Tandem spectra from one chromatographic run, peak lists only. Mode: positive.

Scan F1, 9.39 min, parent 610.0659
ions:
  610.0619: 100
  377.2072: 8
  115.0725: 6
  435.2489: 5
  607.3879: 5
  175.1314: 5
  117.0868: 5
  184.8861: 5
  389.2465: 4
  313.1932: 4
  319.1708: 4
  87.0426: 4
  533.8344: 4
  157.1189: 4
  447.2831: 4
  333.1820: 4
  419.2541: 4
  608.0321: 3

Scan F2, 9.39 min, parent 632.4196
ions:
  630.0737: 100
  505.3247: 82
  363.1913: 82
  389.2440: 80
  367.2076: 80
  409.2543: 74
  117.0891: 69
  305.1544: 69
  629.7294: 64
  425.2502: 64
  331.2043: 62
  338.1969: 62
  419.2510: 61
  483.3041: 60
  611.0605: 59
  313.1911: 58
  629.3875: 58
  233.1680: 57

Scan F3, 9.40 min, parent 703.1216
ions:
  703.1213: 100
  117.0890: 2
  447.2776: 2
  177.1075: 2
  115.0738: 2
  700.4351: 2
  477.2952: 2
  637.4033: 2
  144.0768: 2
  395.2393: 2
  700.7759: 2
  133.0836: 2
  453.2930: 1
  439.2806: 1
  479.2772: 1
  654.4163: 1
  131.0687: 1
  683.4517: 1

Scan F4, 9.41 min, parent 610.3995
ions:
  610.3967: 100
  389.2438: 6
  115.0739: 5
  447.2812: 4
  410.2492: 3
  133.0847: 3
  331.2031: 2
  591.3789: 2
  333.1834: 2
  117.0888: 2
  563.3691: 2
  435.2513: 2
  438.2784: 2
  233.1723: 2
  449.2585: 2
  505.3253: 2
  491.3063: 2
  388.7248: 2

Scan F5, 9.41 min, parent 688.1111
ions:
  688.1110: 100
  89.0568: 4
  391.2219: 3
  640.0839: 3
  668.7629: 3
  117.0873: 2
  115.0738: 2
  685.7590: 2
  685.4308: 2
  672.1791: 2
  133.0845: 2
  463.2871: 2
  535.3374: 2
  533.3278: 2
  389.2470: 2
  165.1025: 2
  537.3204: 2
  483.2923: 2

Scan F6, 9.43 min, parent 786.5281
ions:
  786.5281: 100
  117.0892: 2
  389.2453: 2
  505.3274: 2
  447.2866: 2
  175.1319: 2
  621.4089: 2
  563.3712: 1
  679.4517: 1
  233.1711: 1
  737.4911: 1
  766.8269: 1
  313.1945: 1
  766.1622: 1
  622.4083: 1
  108.0828: 1
  767.1567: 1
  726.1510: 1

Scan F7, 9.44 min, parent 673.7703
ions:
  673.7686: 100
  672.1714: 4
  671.9182: 3
  670.7501: 3
  117.0890: 2
  435.2472: 2
  432.2621: 2
  671.7360: 2
  419.2602: 2
  671.4105: 2
  625.7349: 2
  671.0867: 2
  133.0866: 2
  391.2243: 2
  108.0820: 2
  177.1099: 1
  223.1351: 1
  319.1695: 1

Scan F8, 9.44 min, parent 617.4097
ions:
  389.2479: 100
  461.2884: 98
  313.1958: 57
  117.0898: 54
  319.1698: 50
  487.3136: 48
  343.2160: 45
  548.3470: 45
  595.3868: 45
  490.3042: 44
  447.2885: 44
  432.7590: 42
  482.2890: 40
  563.3596: 39
  133.0855: 36
  615.7217: 36
  261.1230: 36
  375.2208: 35

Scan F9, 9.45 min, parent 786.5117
ions:
  786.5131: 100
  389.2353: 3
  505.3161: 2
  447.2771: 2
  621.3939: 2
  766.8043: 2
  563.3573: 2
  737.4734: 1
  175.1271: 1
  766.1370: 1
  766.4712: 1
  679.4382: 1
  117.0871: 1
  115.0688: 1
  387.2184: 1
  233.1668: 1
  564.3611: 1
  186.1180: 1

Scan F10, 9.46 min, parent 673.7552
ions:
  673.7552: 100
  523.2917: 2
  133.0802: 2
  671.9022: 2
  505.3153: 2
  433.2621: 2
  108.0814: 2
  151.0815: 2
  99.0796: 2
  405.2315: 2
  521.3011: 1
  363.1830: 1
  117.0860: 1
  670.7306: 1
  463.2691: 1
  435.2392: 1
  625.0466: 1
  621.3947: 1

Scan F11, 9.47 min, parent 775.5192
ions:
  389.2353: 100
  447.2769: 96
  621.3961: 85
  505.3154: 83
  117.0868: 82
  679.4370: 71
  563.3542: 71
  175.1269: 60
  186.1166: 44
  331.1959: 41
  737.4767: 38
  157.1171: 37
  448.2812: 37
  233.1668: 30
  503.3020: 27
  429.2671: 26
  564.3557: 26
  506.3220: 25

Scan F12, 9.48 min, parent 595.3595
ions:
  595.3590: 100
  389.2264: 3
  563.3356: 3
  447.2647: 3
  375.2081: 3
  463.2576: 3
  505.2993: 2
  491.2829: 2
  117.0836: 2
  487.2973: 2
  431.2441: 2
  108.0767: 2
  562.3234: 2
  347.1825: 2
  89.0533: 2
  371.2154: 2
  561.3107: 2
  317.1881: 2

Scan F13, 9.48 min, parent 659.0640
ions:
  659.0641: 100
  656.3800: 3
  446.2493: 3
  117.0826: 3
  477.2709: 2
  449.2431: 2
  133.0785: 2
  405.2185: 2
  389.2281: 2
  651.3934: 2
  115.0673: 2
  388.2183: 2
  468.2574: 2
  447.2637: 2
  505.2982: 2
  410.2316: 2
  463.2579: 2
  391.2059: 2

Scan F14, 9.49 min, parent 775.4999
ions:
  447.2650: 100
  389.2254: 74
  505.3035: 74
  117.0831: 67
  563.3392: 59
  175.1223: 56
  621.3803: 52
  679.4202: 49
  737.4541: 37
  186.1132: 34
  751.4447: 34
  751.7834: 31
  115.0683: 28
  506.3065: 27
  313.1777: 25
  331.1875: 25
  448.2690: 23
  445.2455: 23

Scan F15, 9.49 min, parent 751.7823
ions:
  751.7836: 100
  697.4125: 3
  476.2612: 2
  403.2176: 2
  175.1227: 2
  541.3320: 2
  749.4472: 2
  432.2392: 2
  512.2861: 2
  704.7375: 2
  711.4091: 2
  454.2471: 2
  410.7244: 2
  393.1886: 2
  551.3073: 2
  692.0903: 2
  727.4066: 1
  584.3358: 1

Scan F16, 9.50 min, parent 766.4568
ions:
  766.4578: 100
  233.1570: 6
  117.0830: 5
  108.0798: 4
  157.1125: 4
  115.0678: 4
  711.7660: 3
  695.4012: 3
  520.7924: 3
  87.0366: 3
  99.0729: 3
  764.1211: 3
  712.4158: 3
  137.0985: 3
  681.3883: 3
  737.4495: 3
  722.1143: 2
  621.3816: 2

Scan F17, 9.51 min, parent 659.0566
ions:
  659.0555: 100
  389.2216: 2
  505.2977: 2
  447.2586: 2
  117.0826: 2
  144.0669: 2
  363.1685: 2
  453.2504: 2
  157.1091: 1
  367.1947: 1
  463.2515: 1
  87.0362: 1
  99.0721: 1
  657.3567: 1
  380.2114: 1
  151.0743: 1
  609.3251: 1
  653.3537: 1

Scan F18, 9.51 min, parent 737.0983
ions:
  737.0990: 100
  697.3943: 3
  734.4056: 3
  688.7389: 2
  115.0656: 2
  490.2803: 2
  350.1621: 1
  667.3588: 1
  417.7323: 1
  735.4230: 1
  133.0761: 1
  103.0335: 1
  108.0758: 1
  87.0401: 1
  389.7130: 1
  725.4177: 1
  393.1845: 1
  435.2316: 1

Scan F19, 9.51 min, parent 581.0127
ions:
  581.0117: 100
  389.2206: 5
  579.3082: 5
  419.2284: 4
  117.0818: 3
  448.2595: 3
  313.1761: 2
  175.1200: 2
  347.1775: 2
  380.2145: 2
  331.1806: 2
  424.7356: 2
  447.2607: 2
  463.2553: 2
  395.2280: 2
  563.3349: 2
  424.2378: 2
  255.1327: 2

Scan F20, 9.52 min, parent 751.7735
ions:
  751.7735: 100
  697.3942: 3
  749.4347: 3
  117.0801: 3
  419.2281: 3
  433.2137: 3
  491.2734: 3
  431.2280: 2
  99.0710: 2
  217.1090: 2
  437.2035: 2
  703.0778: 2
  708.4034: 2
  424.2380: 2
  697.7324: 2
  115.0661: 2
  713.3718: 2
  177.0950: 2

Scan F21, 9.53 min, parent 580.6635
ions:
  580.6624: 100
  117.0779: 4
  505.2783: 4
  419.2168: 3
  389.2127: 3
  175.1146: 3
  447.2480: 3
  344.1900: 3
  482.7722: 3
  496.2920: 3
  184.8724: 2
  424.7350: 2
  233.1551: 2
  395.2028: 2
  463.2505: 2
  391.2351: 2
  578.6555: 2
  164.9045: 2

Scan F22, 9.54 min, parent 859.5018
ions:
  859.5021: 100
  815.1138: 3
  651.3651: 3
  419.2172: 2
  815.7917: 2
  800.7861: 2
  244.1452: 2
  491.2743: 2
  175.1136: 2
  361.1838: 2
  722.7491: 2
  563.3210: 2
  801.1094: 2
  665.3820: 1
  389.2127: 1
  737.0886: 1
  117.0802: 1
  814.7893: 1

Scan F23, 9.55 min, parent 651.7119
ions:
  447.2469: 100
  629.6879: 89
  454.2395: 86
  483.2556: 80
  389.2107: 79
  363.1653: 78
  505.2850: 66
  629.3481: 65
  541.2873: 62
  396.2070: 61
  648.6898: 60
  117.0799: 59
  487.2680: 55
  649.3563: 54
  313.1645: 51
  570.3105: 51
  255.1297: 50
  305.1272: 49

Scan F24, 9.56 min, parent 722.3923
ions:
  722.3926: 100
  133.0696: 3
  157.1028: 2
  668.3546: 2
  177.0891: 2
  433.2244: 2
  419.2189: 2
  719.6996: 2
  405.2027: 2
  389.1812: 2
  417.2075: 2
  497.2563: 2
  115.0627: 1
  545.3035: 1
  380.1902: 1
  483.2478: 1
  367.1779: 1
  445.2401: 1

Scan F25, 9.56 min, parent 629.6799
ions:
  629.6788: 100
  628.0819: 7
  447.2360: 5
  627.8310: 4
  108.0714: 3
  117.0766: 3
  621.3425: 3
  157.1090: 2
  319.1344: 2
  375.1895: 2
  87.0338: 2
  381.1931: 2
  505.2712: 2
  439.2280: 2
  497.7625: 1
  391.1817: 1
  627.3173: 1
  433.2245: 1

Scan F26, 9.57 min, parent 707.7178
ions:
  707.7188: 100
  705.3588: 3
  117.0750: 2
  659.3611: 2
  305.1203: 2
  439.2208: 2
  659.0297: 2
  381.1944: 2
  425.2124: 2
  554.2988: 2
  468.2365: 1
  497.7607: 1
  419.2107: 1
  133.0685: 1
  177.0923: 1
  688.0480: 1
  687.3601: 1
  460.2253: 1

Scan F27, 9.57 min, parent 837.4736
ions:
  837.4745: 100
  433.2303: 2
  815.1089: 2
  665.3566: 2
  491.2634: 1
  785.4163: 1
  175.1103: 1
  814.7678: 1
  549.2957: 1
  607.3298: 1
  389.1983: 1
  117.0753: 1
  815.4308: 1
  505.2711: 1
  724.3981: 1
  737.4088: 1
  621.3469: 1
  554.8011: 1

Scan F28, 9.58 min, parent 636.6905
ions:
  447.2402: 100
  432.2151: 75
  389.2042: 68
  433.2179: 53
  377.1687: 52
  519.2720: 47
  403.1996: 45
  89.0484: 44
  438.2310: 41
  380.1998: 40
  609.3035: 40
  548.2805: 37
  505.2752: 37
  117.0769: 36
  313.1648: 35
  374.1798: 34
  496.7714: 34
  634.6701: 33

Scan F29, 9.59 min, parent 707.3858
ions:
  707.3844: 100
  177.0920: 2
  483.2456: 2
  651.3511: 2
  705.3777: 2
  609.3121: 1
  659.3475: 1
  117.0762: 1
  419.2057: 1
  391.1840: 1
  151.0677: 1
  435.2023: 1
  497.2723: 1
  133.0711: 1
  421.1898: 1
  579.3029: 1
  585.8159: 1
  353.1713: 1

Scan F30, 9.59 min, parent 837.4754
ions:
  837.4752: 100
  117.0767: 2
  785.4188: 2
  549.3002: 1
  371.1934: 1
  815.1079: 1
  313.1634: 1
  723.3954: 1
  785.7654: 1
  786.0745: 1
  389.2037: 1
  175.1150: 1
  665.3652: 1
  186.0985: 1
  505.2711: 1
  447.2420: 1
  433.2263: 1
  563.3055: 1

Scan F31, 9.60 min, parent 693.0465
ions:
  693.0457: 100
  690.3846: 4
  690.0241: 2
  644.3461: 2
  117.0758: 2
  381.1891: 2
  507.2503: 2
  197.0954: 2
  691.3806: 2
  405.1990: 2
  424.2149: 2
  89.0500: 2
  191.1033: 2
  690.6968: 2
  644.6796: 2
  347.1589: 2
  388.1955: 2
  675.3545: 2

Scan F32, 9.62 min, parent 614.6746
ions:
  614.6729: 100
  505.2747: 2
  447.2390: 2
  313.1613: 2
  563.3072: 2
  463.2358: 2
  504.2655: 2
  117.0770: 2
  389.2064: 2
  359.1763: 2
  579.2991: 1
  417.2151: 1
  405.2012: 1
  446.2303: 1
  375.1906: 1
  446.7306: 1
  607.3291: 1
  331.1674: 1

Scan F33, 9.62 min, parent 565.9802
ions:
  565.9793: 100
  184.8668: 8
  158.9458: 8
  563.3229: 7
  491.2714: 6
  373.1893: 6
  379.6927: 6
  447.2617: 6
  157.1086: 5
  350.1700: 5
  179.1235: 5
  519.2649: 5
  182.8756: 5
  432.2295: 5
  117.0791: 5
  371.2090: 5
  541.7969: 5
  220.1432: 5

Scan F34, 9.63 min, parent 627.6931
ions:
  624.3355: 100
  389.2060: 90
  625.0116: 87
  447.2388: 83
  410.2047: 69
  117.0787: 57
  624.6701: 50
  621.3438: 47
  449.2191: 43
  505.2780: 41
  623.3290: 40
  115.0631: 38
  563.3170: 36
  382.1862: 35
  108.0714: 34
  314.1724: 33
  438.2363: 30
  313.1656: 28

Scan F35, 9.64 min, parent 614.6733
ions:
  614.6726: 100
  505.2728: 3
  447.2383: 3
  463.2346: 2
  389.2059: 2
  405.1992: 2
  313.1648: 2
  563.3080: 2
  117.0768: 2
  388.1969: 1
  449.2226: 1
  446.2364: 1
  445.2270: 1
  157.0832: 1
  380.2058: 1
  133.0701: 1
  535.2856: 1
  450.2331: 1

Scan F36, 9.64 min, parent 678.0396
ions:
  678.0400: 100
  675.8582: 3
  675.3571: 2
  658.6899: 2
  157.1033: 2
  410.2047: 2
  313.1628: 2
  402.2107: 1
  675.6163: 1
  419.2147: 1
  521.2757: 1
  526.2804: 1
  549.2977: 1
  391.1845: 1
  505.2801: 1
  630.3377: 1
  352.1816: 1
  676.3680: 1

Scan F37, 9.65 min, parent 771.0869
ions:
  771.0881: 100
  717.0444: 3
  115.0613: 3
  391.1924: 2
  716.6971: 2
  722.0526: 2
  723.0585: 2
  133.0710: 2
  693.0372: 2
  722.3914: 2
  709.3829: 2
  405.1960: 2
  396.2025: 2
  535.2833: 2
  519.2830: 2
  581.2803: 2
  722.7311: 2
  166.0695: 2

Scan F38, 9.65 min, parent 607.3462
ions:
  388.1953: 100
  389.2059: 84
  446.2347: 81
  175.1116: 73
  447.2390: 68
  371.1963: 67
  347.1676: 67
  117.0767: 66
  313.1629: 65
  463.2289: 65
  563.3167: 62
  405.2006: 59
  409.2166: 57
  438.2402: 57
  504.2684: 51
  505.2730: 49
  506.2774: 49
  351.1814: 45

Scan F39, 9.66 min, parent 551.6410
ions:
  551.6387: 100
  505.2743: 9
  389.2027: 9
  447.2418: 7
  343.1809: 7
  351.1927: 6
  546.7162: 5
  371.1900: 5
  525.2869: 4
  184.8662: 4
  108.0755: 4
  157.1007: 4
  387.1898: 4
  332.1722: 4
  390.2179: 4
  533.9778: 4
  400.2689: 4
  505.0756: 4

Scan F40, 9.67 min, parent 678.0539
ions:
  678.0527: 100
  675.6175: 2
  305.1264: 2
  175.1154: 2
  477.2624: 2
  347.1679: 2
  117.0800: 2
  433.2339: 2
  374.1884: 2
  505.2844: 1
  449.2186: 1
  653.3522: 1
  389.2102: 1
  410.2191: 1
  675.3784: 1
  133.0733: 1
  630.0194: 1
  233.1528: 1

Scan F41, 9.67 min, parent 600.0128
ions:
  600.0123: 100
  505.2864: 4
  389.2173: 3
  405.2055: 2
  108.0748: 2
  477.2622: 2
  563.3235: 2
  117.0800: 2
  419.2234: 2
  503.2717: 2
  447.2512: 2
  511.7894: 2
  361.1861: 2
  313.1650: 2
  409.2268: 2
  453.2521: 2
  482.2543: 2
  255.1326: 2

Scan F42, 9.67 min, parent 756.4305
ions:
  756.4311: 100
  708.0699: 4
  133.0731: 4
  396.2038: 3
  702.3879: 3
  753.7451: 3
  367.1881: 2
  117.0786: 2
  403.2146: 2
  708.4013: 2
  233.1539: 2
  707.7424: 2
  695.3906: 2
  754.1187: 2
  425.2216: 2
  469.2280: 2
  651.3524: 2
  349.1485: 2

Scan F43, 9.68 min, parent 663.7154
ions:
  663.7133: 100
  108.0744: 2
  563.3185: 2
  175.1141: 2
  405.2037: 2
  505.2900: 2
  661.6992: 2
  446.2395: 2
  609.3231: 2
  395.2126: 2
  419.2211: 2
  157.1060: 2
  518.2918: 1
  579.3209: 1
  565.2972: 1
  347.1714: 1
  389.2144: 1
  461.2438: 1

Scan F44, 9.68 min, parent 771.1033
ions:
  771.1027: 100
  722.3922: 2
  144.0639: 2
  727.4023: 2
  403.2018: 2
  210.0939: 2
  768.4006: 2
  585.8094: 2
  727.0767: 2
  454.2268: 2
  607.3303: 2
  346.1581: 2
  447.7473: 2
  678.3762: 2
  498.2610: 2
  469.7390: 2
  541.3047: 2
  769.0802: 2

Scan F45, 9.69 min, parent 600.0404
ions:
  600.0403: 100
  117.0840: 4
  175.1248: 3
  447.2722: 3
  419.2398: 3
  563.3511: 2
  505.3124: 2
  389.2310: 2
  503.2931: 2
  342.2000: 2
  424.2468: 2
  463.2588: 2
  115.0687: 2
  438.2656: 1
  590.4379: 1
  331.1909: 1
  429.2578: 1
  351.2086: 1

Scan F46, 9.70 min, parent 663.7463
ions:
  663.7457: 100
  117.0848: 2
  389.2296: 2
  89.0578: 1
  505.3122: 1
  477.2850: 1
  521.3096: 1
  613.3862: 1
  115.0717: 1
  405.2259: 1
  475.7831: 1
  461.2624: 1
  133.0774: 1
  431.2566: 1
  361.2019: 1
  233.1629: 1
  403.2276: 1
  493.2764: 1

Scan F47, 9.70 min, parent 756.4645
ions:
  756.4657: 100
  117.0848: 3
  133.0813: 3
  447.2704: 2
  115.0700: 2
  424.2552: 2
  418.7422: 2
  396.2254: 2
  395.2234: 2
  708.7877: 2
  89.0540: 2
  99.0776: 2
  345.1906: 2
  374.2051: 2
  144.0744: 1
  664.4005: 1
  165.0969: 1
  319.1636: 1

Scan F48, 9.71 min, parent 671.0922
ions:
  649.0719: 100
  447.2698: 97
  396.2239: 73
  505.3116: 60
  338.1840: 60
  117.0855: 57
  389.2310: 52
  363.1818: 46
  454.7575: 46
  512.2994: 46
  483.2816: 46
  425.2392: 43
  563.3422: 42
  668.3801: 42
  454.2612: 38
  541.3179: 37
  512.8021: 37
  621.3847: 36

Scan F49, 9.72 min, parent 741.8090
ions:
  741.8096: 100
  490.3025: 2
  739.1149: 2
  739.4536: 2
  695.4441: 2
  461.2773: 2
  425.2496: 2
  99.0796: 2
  424.2588: 2
  681.4269: 2
  133.0834: 2
  447.2624: 1
  483.2924: 1
  667.4127: 1
  693.1065: 1
  177.1092: 1
  505.8016: 1
  388.2336: 1

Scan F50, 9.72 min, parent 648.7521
ions:
  648.7533: 100
  389.2374: 3
  447.2843: 3
  117.0891: 3
  563.3593: 2
  631.3858: 2
  505.3216: 2
  435.2481: 2
  361.2115: 2
  419.2555: 2
  449.2573: 2
  424.2576: 2
  535.3337: 2
  496.3107: 2
  395.2418: 2
  482.3075: 2
  133.0832: 2
  259.1465: 1

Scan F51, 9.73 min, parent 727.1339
ions:
  727.1331: 100
  417.2493: 2
  678.4380: 2
  151.0801: 2
  117.0854: 2
  678.7753: 2
  606.3953: 2
  425.2484: 2
  725.4279: 2
  679.1096: 2
  461.2766: 2
  724.1062: 2
  490.2974: 1
  367.2151: 1
  482.3079: 1
  476.2879: 1
  419.2505: 1
  678.1063: 1

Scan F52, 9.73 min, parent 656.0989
ions:
  319.1645: 100
  653.4141: 98
  519.3159: 93
  432.2573: 92
  377.2062: 77
  505.3212: 77
  117.0880: 70
  435.2440: 66
  447.2827: 65
  403.2427: 65
  519.8187: 64
  461.2787: 63
  351.2199: 62
  389.2404: 61
  409.2584: 61
  380.2384: 59
  432.7599: 57
  468.2874: 57

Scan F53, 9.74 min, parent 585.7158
ions:
  585.7138: 100
  583.8702: 4
  375.2254: 4
  117.0882: 3
  505.3256: 3
  371.2338: 3
  419.2538: 2
  583.4608: 2
  331.2027: 2
  433.2693: 2
  447.2826: 2
  317.1788: 2
  584.1133: 2
  361.2052: 2
  431.2663: 2
  402.2526: 2
  549.3430: 2
  564.3675: 2

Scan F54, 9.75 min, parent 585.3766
ions:
  585.3763: 100
  491.3026: 3
  438.2754: 3
  583.8701: 3
  505.3240: 2
  447.2787: 2
  87.0441: 2
  433.2625: 2
  117.0898: 2
  115.0696: 2
  549.3386: 1
  489.3054: 1
  492.3189: 1
  563.3646: 1
  351.2096: 1
  351.7213: 1
  431.7627: 1
  389.2393: 1

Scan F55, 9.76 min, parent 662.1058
ions:
  658.7448: 100
  658.4111: 90
  447.2792: 88
  505.3174: 75
  548.3356: 65
  380.2349: 64
  493.2850: 64
  621.3959: 63
  490.2957: 61
  331.1979: 57
  432.2595: 56
  389.2413: 53
  506.3191: 52
  659.4175: 52
  461.7805: 49
  659.0798: 49
  117.0886: 48
  403.2392: 46

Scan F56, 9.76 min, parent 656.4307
ions:
  117.0876: 100
  461.7710: 91
  403.2361: 82
  389.2418: 80
  374.2156: 74
  634.0795: 65
  461.2791: 64
  345.1978: 63
  409.2568: 62
  447.2808: 62
  375.2236: 62
  432.2596: 55
  490.2971: 52
  467.2901: 52
  151.0793: 51
  435.2409: 51
  491.2813: 49
  438.2745: 46

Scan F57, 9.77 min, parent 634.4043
ions:
  634.4025: 100
  631.6369: 4
  631.3949: 3
  447.2779: 3
  389.2372: 2
  117.0862: 2
  563.3555: 2
  621.4006: 2
  87.0404: 2
  331.1981: 2
  505.3144: 2
  417.2517: 2
  419.2453: 2
  405.2296: 2
  115.0715: 2
  620.6339: 2
  632.0427: 2
  303.1693: 1

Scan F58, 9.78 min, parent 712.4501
ions:
  712.4507: 100
  710.2107: 2
  710.4503: 2
  709.7042: 2
  695.4292: 2
  424.2540: 2
  333.1779: 2
  381.2252: 1
  664.0826: 1
  663.4108: 1
  419.2495: 1
  709.4474: 1
  175.1284: 1
  405.2288: 1
  389.2367: 1
  533.8276: 1
  345.1831: 1
  410.2437: 1

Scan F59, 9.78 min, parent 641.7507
ions:
  410.2457: 100
  389.2385: 93
  447.2769: 85
  331.1971: 77
  333.1756: 74
  439.2582: 74
  117.0880: 72
  563.3578: 68
  621.3909: 62
  186.1180: 56
  371.2311: 55
  255.1470: 53
  380.2323: 53
  175.1259: 52
  352.1983: 51
  409.2494: 50
  351.2107: 50
  505.3168: 50

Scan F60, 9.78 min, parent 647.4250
ions:
  447.2745: 100
  333.1771: 65
  331.1949: 62
  505.3161: 59
  381.2206: 57
  117.0861: 57
  313.1886: 54
  621.3978: 52
  563.3592: 52
  391.2156: 47
  389.2337: 47
  644.4018: 45
  644.7335: 45
  175.1266: 44
  497.3076: 41
  496.3079: 40
  623.3701: 38
  644.0611: 37

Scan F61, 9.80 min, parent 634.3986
ions:
  634.3973: 100
  447.2749: 3
  389.2311: 2
  117.0858: 2
  563.3502: 2
  175.1225: 2
  631.8841: 1
  405.2289: 1
  621.3942: 1
  449.2511: 1
  433.2498: 1
  631.6349: 1
  419.2440: 1
  446.2659: 1
  579.3409: 1
  505.3144: 1
  632.1356: 1
  438.2665: 1

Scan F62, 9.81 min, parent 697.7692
ions:
  697.7687: 100
  649.0735: 2
  89.0536: 2
  133.0810: 2
  649.4088: 2
  99.0750: 2
  453.2789: 1
  396.2229: 1
  117.0854: 1
  463.2629: 1
  535.3259: 1
  395.2327: 1
  405.2309: 1
  186.1156: 1
  388.2321: 1
  439.2545: 1
  108.0805: 1
  621.3804: 1

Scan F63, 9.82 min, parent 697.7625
ions:
  697.7622: 100
  117.0874: 2
  108.0804: 1
  648.7409: 1
  395.2268: 1
  637.3813: 1
  409.2422: 1
  468.2747: 1
  679.4218: 1
  419.2375: 1
  424.2463: 1
  133.0782: 1
  388.2227: 1
  425.2432: 1
  681.3968: 1
  388.7194: 1
  507.2805: 1
  653.3747: 1

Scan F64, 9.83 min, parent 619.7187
ions:
  619.7175: 100
  505.3096: 4
  447.2674: 3
  389.2295: 3
  331.1889: 3
  117.0847: 3
  409.2459: 2
  175.1244: 2
  419.2404: 2
  539.9831: 2
  361.2018: 2
  115.0706: 2
  563.3475: 2
  405.2186: 2
  215.1345: 1
  371.2183: 1
  395.2272: 1
  448.2725: 1

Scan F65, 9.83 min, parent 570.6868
ions:
  570.6877: 100
  505.3123: 6
  447.2704: 4
  389.2294: 3
  175.1247: 3
  438.2602: 2
  390.2401: 2
  371.2246: 2
  380.7220: 2
  563.3461: 2
  350.1918: 1
  162.9879: 1
  313.1824: 1
  564.3517: 1
  566.3448: 1
  409.2384: 1
  97.0592: 1
  379.2130: 1

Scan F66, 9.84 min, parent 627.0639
ions:
  417.2390: 100
  475.2823: 98
  388.2230: 98
  117.0829: 95
  447.2677: 93
  503.2934: 80
  438.2654: 77
  405.2241: 75
  389.2317: 63
  419.2376: 61
  409.2419: 55
  505.3069: 54
  446.2603: 52
  186.1146: 52
  157.0947: 51
  504.2963: 50
  371.2234: 48
  289.1424: 48

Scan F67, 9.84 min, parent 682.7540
ions:
  682.7534: 100
  634.7212: 3
  108.0792: 2
  175.1242: 2
  405.2257: 2
  117.0848: 2
  424.2521: 2
  419.2368: 2
  634.0508: 2
  388.2209: 2
  634.3904: 2
  172.0967: 2
  391.2129: 2
  447.2688: 2
  489.2916: 1
  133.0795: 1
  651.4011: 1
  482.7918: 1

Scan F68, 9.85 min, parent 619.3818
ions:
  619.3817: 100
  447.2693: 3
  505.3055: 2
  366.2086: 2
  108.0778: 2
  389.2285: 2
  419.2393: 2
  535.3168: 2
  380.2229: 1
  424.2444: 1
  313.1780: 1
  393.9507: 1
  539.9709: 1
  429.2635: 1
  175.1226: 1
  371.2194: 1
  395.2232: 1
  361.1981: 1

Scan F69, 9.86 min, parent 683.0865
ions:
  683.0857: 100
  117.0843: 2
  447.2674: 2
  99.0754: 1
  679.4202: 1
  519.2966: 1
  419.2320: 1
  175.1243: 1
  634.7268: 1
  681.4033: 1
  634.3842: 1
  680.4003: 1
  477.2826: 1
  463.2605: 1
  389.2269: 1
  133.0809: 1
  535.3137: 1
  505.3043: 1

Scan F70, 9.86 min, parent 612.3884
ions:
  424.2491: 100
  389.2299: 83
  447.2655: 75
  453.2675: 69
  361.2000: 60
  395.2304: 55
  380.2246: 49
  419.2349: 45
  117.0842: 39
  482.2827: 39
  366.2082: 37
  438.2592: 34
  331.1928: 33
  477.2769: 33
  431.2496: 32
  409.2403: 32
  313.1826: 31
  453.7706: 31

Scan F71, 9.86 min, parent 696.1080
ions:
  693.0884: 100
  425.2396: 98
  117.0839: 75
  389.2260: 73
  692.7534: 66
  447.2677: 65
  621.3874: 60
  679.4217: 53
  396.2217: 50
  649.0580: 49
  425.7351: 48
  483.2753: 45
  433.2562: 45
  438.7637: 44
  460.2727: 42
  409.2413: 41
  349.1671: 40
  692.4182: 40

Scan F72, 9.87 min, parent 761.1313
ions:
  761.1302: 100
  712.4362: 5
  712.7674: 5
  713.1010: 3
  742.1112: 2
  712.0931: 2
  439.2538: 2
  117.0849: 2
  668.7404: 2
  758.4388: 2
  683.0890: 2
  505.2772: 2
  541.3141: 2
  725.4151: 2
  697.7462: 2
  115.0664: 2
  758.0925: 2
  453.2608: 2

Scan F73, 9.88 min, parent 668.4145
ions:
  668.4136: 100
  619.3750: 3
  549.3218: 2
  535.3248: 2
  117.0851: 2
  361.2009: 2
  395.2266: 2
  373.2181: 2
  133.0812: 2
  491.2915: 2
  157.1128: 2
  507.2755: 2
  651.4008: 2
  453.2710: 1
  666.7321: 1
  333.1669: 1
  447.2671: 1
  175.1257: 1

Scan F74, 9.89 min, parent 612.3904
ions:
  389.2319: 100
  380.2277: 92
  424.2494: 91
  419.2413: 80
  447.2695: 77
  117.0846: 68
  375.2158: 66
  361.1971: 65
  453.2731: 64
  371.2210: 62
  477.2787: 60
  433.2529: 55
  342.2019: 53
  380.7240: 50
  366.7120: 48
  366.2118: 44
  438.2647: 44
  453.7684: 43

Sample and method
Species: Mus musculus
Instrument: maXis
Treatment: pHMO in drinking water
Method: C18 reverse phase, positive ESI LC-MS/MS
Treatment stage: Post-treatment
Material: feces
Time: day after treatment: d17
